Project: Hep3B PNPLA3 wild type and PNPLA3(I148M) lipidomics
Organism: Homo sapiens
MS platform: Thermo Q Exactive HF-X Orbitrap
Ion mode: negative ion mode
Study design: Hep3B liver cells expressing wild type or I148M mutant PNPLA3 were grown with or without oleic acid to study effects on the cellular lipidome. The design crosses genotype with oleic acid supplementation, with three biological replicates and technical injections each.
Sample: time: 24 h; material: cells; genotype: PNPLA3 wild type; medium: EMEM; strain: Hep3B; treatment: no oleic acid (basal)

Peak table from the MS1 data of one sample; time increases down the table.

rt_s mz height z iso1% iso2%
793 834.6023 1.0e5 - - -
793 1591.1704 7.2e4 - - -
793 820.5627 6.3e4 - - -
793 221.1543 6.2e4 - - -
793 248.9525 5.5e4 - - -
793 935.5393 5.3e4 - - -
793 805.0070 4.4e4 - - -
794 771.5735 1.6e5 - - -
794 856.5266 1.5e5 - - -
794 742.6007 1.5e5 - - -
794 765.5274 5.4e4 - - -
794 1570.1042 5.2e4 - - -
794 748.5098 5.0e4 - - -
794 822.5639 5.0e4 - - -
794 858.5296 4.4e4 - - -
794 329.2333 4.4e4 - - -
794 789.5917 4.3e4 - - -
795 214.4272 1.2e5 - - -
795 1510.0836 1.1e5 1 84 62
795 736.6803 1.0e5 - - -
795 748.4697 1.0e5 - - -
795 737.6718 6.4e4 - - -
795 212.9986 5.5e4 - - -
795 850.5594 5.0e4 - - -
795 645.1506 4.6e4 - - -
795 823.6589 4.4e4 - - -
796 872.4978 2.9e5 1 44 -
796 731.5428 2.6e5 - - -
796 843.5420 2.3e5 1 62 -
796 1529.1343 2.2e5 1 49 -
796 1486.0836 2.2e5 1 63 44
796 1379.8406 1.8e5 1 93 39
796 1502.1164 1.7e5 1 101 -
796 743.1690 6.8e4 - - -
796 1508.0680 5.3e4 1 103 -
796 474.2860 5.0e4 - - -
796 1028.5368 4.9e4 - - -
796 1096.5214 4.9e4 - - -
796 837.6122 4.5e4 - - -
796 749.4886 4.4e4 - - -
797 212.9787 3.1e5 - - -
797 826.5019 1.1e5 - - -
797 946.5010 1.1e5 1 60 -
797 830.5000 1.0e5 - - -
797 857.5311 9.8e4 - - -
797 411.3842 8.0e4 - - -
797 825.6347 7.4e4 - - -
797 1014.4876 6.4e4 - - -
797 894.4878 6.4e4 - - -
797 426.4033 5.3e4 - - -
797 772.5778 5.0e4 - - -
797 295.2275 4.3e4 - - -
798 853.6439 1.8e5 1 54 -
798 1192.7568 1.5e5 1 65 -
798 940.4853 1.3e5 1 54 -
798 715.6126 7.3e4 - - -
798 786.5287 7.3e4 - - -
798 839.6082 6.6e4 - - -
798 841.6257 5.2e4 - - -
798 748.6172 5.0e4 - - -
798 879.5939 4.9e4 - - -
798 539.5050 4.6e4 - - -
798 243.1601 3.7e4 - - -
798 1221.7842 8.3e4 1 74 -
798 207.6482 4.0e4 - - -
799 801.5725 3.2e5 - - -
799 811.5793 1.0e5 1 70 -
799 961.5525 5.4e4 - - -
799 914.5494 5.1e4 - - -
799 831.0381 4.8e4 - - -
799 944.5720 4.0e4 - - -
800 915.5983 2.1e5 1 51 -
800 966.5660 1.8e5 1 55 25
800 803.5659 1.6e5 - - -
800 777.6352 1.4e5 - - -
800 843.5939 1.2e5 - - -
800 800.5604 7.8e4 - - -
800 650.5169 7.3e4 - - -
800 830.6640 6.9e4 - - -
800 315.2539 4.9e4 - - -
800 1035.5574 4.9e4 - - -
801 901.5846 5.1e4 - - -
801 935.5388 4.5e4 - - -
801 595.3253 4.4e4 - - -
802 622.5414 8.0e4 - - -
802 690.5308 4.7e4 - - -
803 957.5695 1.3e5 1 47 -
803 1034.5531 8.2e4 - - -
803 862.5982 8.1e4 - - -
803 407.1687 5.7e4 - - -
804 1345.7947 7.5e4 1 80 -
804 888.5407 4.5e4 - - -
804 751.5346 4.3e4 - - -
804 297.2434 4.0e4 - - -
805 842.5916 1.3e5 - - -
805 842.5329 8.1e4 - - -
805 822.5273 7.6e4 1 46 -
805 763.5494 4.3e4 - - -
805 1102.5413 3.8e4 - - -
805 877.5818 9.7e4 - - -
805 873.6702 5.5e4 1 49 -
806 1150.7470 1.4e5 1 69 25
806 863.6027 3.9e4 - - -
808 1353.8246 2.4e5 1 83 37
808 629.4813 7.9e4 1 47 -
808 697.4687 7.5e4 1 42 -
808 1421.8120 3.9e4 1 73 -
809 1030.7048 1.4e5 1 57 21
809 848.5437 5.4e4 1 55 -
810 1454.8742 9.4e4 1 92 41
811 904.6204 8.0e4 1 61 -
811 951.6256 4.1e4 1 74 -
812 790.6165 2.0e5 1 31 -
812 704.5237 1.6e5 1 40 -
812 906.6228 1.0e5 - - -
813 1078.7270 3.8e4 - - -
814 723.4905 6.0e4 - - -
814 1247.7993 5.7e4 1 88 -
814 1192.7187 5.0e4 - - -
815 655.4961 9.1e4 - - -
815 786.6111 8.0e4 1 51 -
815 928.5499 4.1e4 - - -
815 1133.7042 3.9e4 - - -
816 1251.7939 2.2e5 1 75 33
816 1066.6723 9.8e4 1 54 29
816 825.5480 6.7e4 - - -
816 907.6263 5.6e4 - - -
816 762.5656 1.7e5 - - -
816 941.6131 7.4e4 - - -
816 611.4895 4.1e4 - - -
816 724.4908 3.7e4 - - -
816 249.0316 3.6e4 - - -
817 214.4275 7.2e4 - - -
817 610.5411 6.0e4 - - -
818 874.6092 1.4e5 1 54 -
818 824.5434 1.2e5 - - -
818 568.5315 1.0e5 1 38 -
818 299.2590 4.0e4 - - -
818 928.5327 3.8e4 - - -
818 678.5297 3.8e4 - - -
819 841.6464 1.8e5 1 65 20
819 898.5147 1.4e5 1 46 -
819 860.5481 1.4e5 1 46 -
819 763.5689 8.6e4 - - -
819 966.5005 6.7e4 1 63 -
819 681.5120 5.5e4 1 31 -
819 826.5169 4.1e4 - - -
819 1244.7486 3.8e4 1 89 -
819 922.5122 3.6e4 - - -
820 1464.8936 2.6e5 1 89 38
820 904.5304 2.4e5 1 53 17
820 798.5276 2.4e5 1 39 10
820 972.5181 1.0e5 1 49 -
820 882.5421 5.7e4 1 65 -
820 1538.1161 5.3e4 - - -
820 852.5163 5.3e4 1 65 -
820 913.5983 4.8e4 - - -
820 1454.8749 4.7e4 - - -
820 636.5188 3.8e4 - - -
821 866.5166 7.5e4 1 71 -
821 1040.5054 6.2e4 - - -
821 1034.4881 4.2e4 1 77 -
821 1580.1629 4.0e4 - - -
821 950.5235 3.9e4 - - -
821 774.8034 3.8e4 - - -
821 598.5416 3.7e4 - - -
821 271.2280 3.7e4 - - -
822 884.6302 1.2e5 1 30 -
822 666.5098 8.3e4 - - -
822 954.5675 7.8e4 1 70 -
823 726.5452 3.0e5 1 47 17
823 992.5819 7.0e4 - - -
824 886.5807 2.6e5 1 50 -
824 924.5949 2.2e5 1 56 20
824 912.5954 8.5e4 - - -
824 808.5767 7.2e4 - - -
824 894.6233 5.6e4 - - -
824 950.6094 4.9e4 1 80 -
824 784.5852 3.7e4 - - -
825 788.5825 2.1e5 1 31 -
825 356.1439 3.7e4 - - -
825 793.5799 2.6e5 - - -
826 903.5986 1.8e5 1 47 22
826 876.5770 4.1e4 - - -
827 1329.8021 5.1e4 1 94 -
828 1367.8403 7.7e4 1 86 36
828 1133.7045 7.4e4 1 60 -
828 888.5806 4.3e4 - - -
828 993.5848 4.0e4 - - -
829 821.5983 1.8e5 1 30 -
829 1096.8567 1.4e5 1 43 -
829 1180.7592 4.5e4 1 94 -
830 818.5350 1.1e5 1 63 -
830 880.5026 3.8e4 - - -
831 1480.8890 2.6e5 1 80 34
831 886.5203 4.4e4 - - -
832 1014.7102 2.0e5 1 69 24
832 848.5424 1.4e5 1 51 -
832 838.5977 1.1e5 1 65 -
832 594.5469 7.8e4 1 35 -
832 962.6784 7.6e4 1 70 -
832 662.5345 5.4e4 - - -
833 1218.7329 7.2e4 1 64 -
833 1104.7440 4.2e4 - - -
833 1247.3075 4.2e4 1 101 -
834 627.5319 1.8e5 1 47 -
834 724.5206 7.6e4 1 50 -
834 1249.3082 6.2e4 1 57 -
834 816.6255 5.2e4 - - -
834 749.4999 5.1e4 - - -
834 916.5312 4.4e4 - - -
835 777.5635 2.7e5 - - -
835 600.5129 2.7e5 1 36 35
835 564.5357 2.3e5 1 52 -
835 866.5906 2.7e5 1 59 -
835 888.6783 4.1e4 - - -
835 210.9687 3.7e4 - - -
836 868.6059 1.4e5 1 50 -
837 378.9184 7.2e4 - - -
837 702.5444 6.4e4 - - -
837 865.6188 4.9e4 - - -
837 230.9313 4.0e4 - - -
837 1345.7957 3.9e4 1 61 -
838 384.9353 1.9e5 1 9 -
838 446.9058 4.4e4 - - -
839 288.9364 5.5e4 - - -
840 1050.6769 1.5e5 1 56 26
840 222.8778 1.0e5 - - -
840 221.8784 4.6e4 - - -
840 242.9944 4.1e4 - - -
840 1371.7728 3.6e4 1 74 -
841 764.5807 1.9e5 - - -
841 1303.7865 1.2e5 1 72 40
841 692.5455 5.5e4 1 51 -
841 1341.8254 4.8e4 1 79 -
842 228.9054 1.7e5 - - -
842 232.9863 1.3e5 - - -
842 212.9104 1.3e5 - - -
842 792.6078 3.8e4 - - -
843 271.0160 2.1e5 - - -
843 329.0326 1.8e5 - - -
843 868.6531 7.0e4 1 42 -
843 904.6190 6.7e4 1 59 -
843 929.6130 6.0e4 1 44 -
843 624.5577 3.8e4 - - -
844 862.6084 2.4e5 1 56 45
844 765.5850 8.4e4 - - -
844 218.8775 4.7e4 - - -
845 791.6001 2.4e5 - - -
845 988.6944 2.1e5 1 65 22
845 316.9477 9.6e4 - - -
845 719.5862 7.1e4 - - -
845 520.9103 3.7e4 - - -
846 753.5770 1.8e5 1 49 12
846 1159.7193 1.3e5 1 63 -
846 726.5454 7.5e4 1 40 -
847 685.5894 1.4e5 1 50 -
847 930.5457 1.1e5 1 51 -
847 924.5289 6.6e4 1 51 -
847 234.9292 4.8e4 - - -
847 224.8799 4.2e4 - - -
847 486.9967 4.1e4 - - -
847 1126.7465 4.0e4 1 75 -
848 1095.8530 1.9e5 - - -
848 730.5652 1.3e5 1 53 -
848 736.5852 8.0e4 - - -
848 294.9515 5.5e4 - - -
848 998.5331 5.0e4 1 43 -
848 1291.8281 4.5e4 1 71 -
848 1066.5218 4.4e4 - - -
848 452.9227 4.2e4 - - -
848 992.5164 3.6e4 - - -
849 844.5910 3.0e5 1 57 -
849 662.5736 1.3e5 1 42 -
849 752.5610 8.1e4 - - -
849 629.4434 5.0e4 - - -
849 359.0709 4.4e4 - - -
849 891.5971 2.9e5 1 61 22
849 250.9645 5.1e4 - - -
849 699.4963 3.7e4 - - -
850 904.5307 1.9e5 1 47 -
850 1397.8522 1.7e5 1 83 38
850 859.5841 1.5e5 1 65 27
850 972.5182 1.0e5 1 39 -
850 816.6115 8.1e4 - - -
850 966.5005 6.0e4 1 81 -
850 1034.4877 5.5e4 - - -
851 865.5802 1.2e5 - - -
851 898.5139 9.4e4 1 59 -
851 202.9284 5.1e4 - - -
851 882.5429 4.9e4 - - -
851 1040.5052 4.2e4 - - -
851 348.9541 3.8e4 - - -
852 1164.7625 2.3e5 1 73 24
852 1351.8469 7.1e4 1 68 -
852 275.0763 5.0e4 - - -
852 1075.8851 5.0e4 - - -
852 314.1122 4.6e4 - - -
852 430.0691 4.4e4 - - -
853 1024.6613 2.0e5 1 62 25
853 1464.8938 2.0e5 1 82 36
853 720.5893 3.8e4 - - -
853 202.9391 3.6e4 - - -
854 845.6105 1.3e5 - - -
854 653.5478 9.9e4 1 44 -
854 750.5310 8.7e4 1 45 -
854 932.6393 3.8e4 - - -
855 826.6411 1.8e5 1 58 -
855 626.5284 1.2e5 1 48 32
855 846.6021 9.1e4 1 48 -
855 1196.7877 8.6e4 1 58 -
855 590.5518 8.5e4 1 45 -
855 645.4496 4.9e4 - - -
855 842.6332 4.9e4 - - -
855 991.6580 4.7e4 1 51 -
856 756.5549 3.2e5 1 42 -
856 840.6136 1.7e5 - - -
856 897.6321 1.4e5 1 57 18
856 934.6540 4.8e4 - - -
856 549.2977 3.8e4 - - -
858 1367.8402 6.7e4 1 78 -
859 783.5748 8.8e4 1 35 -
859 939.6045 6.8e4 - - -
859 817.6166 6.0e4 - - -
859 1468.8882 6.0e4 - - -
859 676.5564 4.0e4 - - -
860 888.5742 2.3e5 1 62 22
860 841.6176 8.6e4 - - -
860 648.4696 4.0e4 - - -
860 239.1287 3.8e4 - - -
860 908.6391 3.0e5 - - -
860 1261.8146 2.9e5 1 87 33
860 916.6093 1.0e5 - - -
860 956.5615 6.4e4 1 79 -
861 871.6164 2.5e5 1 50 -
861 786.5273 1.2e5 1 48 -
861 1469.8924 6.0e4 - - -
862 868.6115 1.4e5 1 54 -
862 1265.8099 1.4e5 1 77 32
862 754.6201 1.0e5 1 38 -
862 1185.7345 9.5e4 1 73 -
862 688.5888 8.6e4 1 52 -
862 994.5973 5.5e4 - - -
863 875.5821 2.8e5 - - -
863 214.4292 8.7e4 - - -
863 906.6229 6.4e4 1 67 -
863 906.5461 6.1e4 1 62 -
863 232.9309 4.8e4 - - -
864 838.5586 2.8e5 1 56 -
864 926.6102 2.1e5 - - -
864 991.6356 7.8e4 - - -
864 866.6293 6.1e4 - - -
864 482.3356 5.5e4 - - -
864 829.5972 4.5e4 - - -
864 956.6125 4.3e4 - - -
864 513.4521 3.7e4 - - -
865 214.1346 1.7e5 - - -
865 942.5666 1.5e5 1 46 -
865 674.4847 6.3e4 - - -
866 909.6417 1.9e5 1 39 -
866 214.4253 1.2e5 - - -
866 796.6424 1.2e5 - - -
866 876.5859 1.0e5 - - -
866 1594.1994 7.9e4 1 112 72
866 933.5877 5.9e4 - - -
866 767.6076 5.4e4 - - -
867 773.5871 2.5e5 1 24 -
867 818.5903 1.7e5 - - -
867 743.6042 1.6e5 - - -
867 1138.7467 1.4e5 1 85 -
867 1555.2160 9.8e4 1 97 -
867 992.6371 5.6e4 - - -
868 1532.1628 2.5e5 1 107 53
868 481.3322 1.6e5 - - -
868 1506.1471 1.3e5 1 83 57
868 936.5495 1.2e5 1 33 -
868 1601.1528 7.4e4 - - -
868 1010.4901 7.0e4 - - -
868 985.6174 5.5e4 - - -
868 874.5138 2.9e5 1 52 19
868 1490.1149 1.9e5 1 96 51
868 709.6467 1.9e5 - - -
868 744.9234 1.4e5 1 40 -
868 948.5171 1.3e5 - - -
868 750.5136 1.2e5 - - -
868 828.5166 1.1e5 1 77 -
868 612.5583 1.0e5 - - -
868 751.5300 8.9e4 - - -
868 839.6570 7.4e4 - - -
868 281.2487 3.7e4 - - -
869 726.6452 2.7e5 1 34 -
869 1096.8562 1.6e5 1 53 -
869 244.9851 1.4e5 - - -
869 796.5664 1.3e5 - - -
869 942.5005 1.3e5 1 40 -
869 738.6692 1.2e5 - - -
869 927.6130 1.1e5 - - -
869 920.6450 1.0e5 1 51 -
869 680.5459 9.9e4 - - -
869 744.1677 9.1e4 1 64 -
